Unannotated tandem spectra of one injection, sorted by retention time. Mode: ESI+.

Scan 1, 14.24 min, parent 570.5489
TOP: 552.435, 272.270
HIGH: 553.476, 225.143
MID: 551.403, 535.413, 534.339, 525.459, 524.592, 510.428, 507.343, 496.531, 371.191, 328.351, 283.164, 254.259, 149.075, 135.045, 121.097
LOW: 440.232, 207.230, 123.073

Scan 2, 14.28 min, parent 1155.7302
TOP: 1138.018
HIGH: 1095.887
MID: 1147.112, 1123.794, 1114.143, 1097.789, 1092.814, 1051.663, 1039.215, 969.683, 907.904, 899.667, 871.449, 865.906, 759.596, 743.797, 593.245, 535.946, 487.327, 476.285, 405.347, 353.138

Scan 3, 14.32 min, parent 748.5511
TOP: 184.040
HIGH: 730.597
MID: 731.613, 729.682, 688.636, 494.373
LOW: 364.312

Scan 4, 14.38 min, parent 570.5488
TOP: 272.305
HIGH: 553.468, 552.452, 225.211
MID: 551.398, 535.400, 512.354, 510.399, 496.589, 371.317, 328.319, 254.288, 207.209, 151.121, 149.155, 137.070, 135.137, 123.141
LOW: 507.561, 506.872, 163.201, 158.183

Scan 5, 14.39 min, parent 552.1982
TOP: 534.426, 371.019
HIGH: 533.505, 507.458, 445.103
MID: 535.473, 517.360, 516.391, 515.578, 506.580, 496.293, 495.344, 494.455, 492.452, 491.449, 477.368, 422.345, 419.311, 355.161, 295.277, 281.224, 239.202

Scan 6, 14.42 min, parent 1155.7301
TOP: 1138.016, 848.767
HIGH: 1138.960, 1137.331, 1125.917, 1121.854, 1119.639, 1096.087, 1077.823, 1056.381, 999.840, 969.087, 922.763, 784.960, 775.800, 695.651, 675.385, 659.683, 653.449, 650.581, 521.191, 455.680

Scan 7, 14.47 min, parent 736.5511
TOP: 718.569, 496.353, 183.986
HIGH: 719.529, 482.313, 478.288
MID: 717.571, 701.634, 700.634, 678.486, 676.598, 675.610, 673.553, 595.602, 510.261, 495.526, 464.324
LOW: 691.776, 690.685, 647.541

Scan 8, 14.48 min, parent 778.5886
TOP: 184.074
MID: 186.078, 185.078

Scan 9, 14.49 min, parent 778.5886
TOP: 184.021
MID: 760.617, 185.986, 184.996

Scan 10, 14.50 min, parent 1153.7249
TOP: 1135.193, 1093.854
HIGH: 1135.891, 1109.436, 1023.806, 984.756, 515.220
MID: 1137.124, 1107.067, 1095.981, 1063.941, 1022.041, 981.613, 966.560, 877.710, 700.497, 534.684, 487.413, 446.307, 443.423, 427.480, 254.027

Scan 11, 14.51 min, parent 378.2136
TOP: 360.289
MID: 361.323, 359.411, 346.233, 336.289, 318.245, 316.261, 261.075, 248.134, 183.079, 163.989, 123.165, 115.146, 111.089
LOW: 304.302, 303.222, 291.155, 290.201, 209.211, 201.201, 101.074, 97.120

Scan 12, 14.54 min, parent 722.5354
TOP: 184.000
HIGH: 705.473
MID: 704.706, 703.718, 663.453
LOW: 662.535, 364.258

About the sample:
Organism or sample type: Homo sapiens
Instrument: LTQ Orbitrap Velos
Study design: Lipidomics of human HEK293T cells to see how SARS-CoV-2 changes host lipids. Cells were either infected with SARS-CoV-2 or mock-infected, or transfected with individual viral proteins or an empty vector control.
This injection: treatment: mock infection; material: cells; strain: HEK293T-ACE2; time: 24 h
Study: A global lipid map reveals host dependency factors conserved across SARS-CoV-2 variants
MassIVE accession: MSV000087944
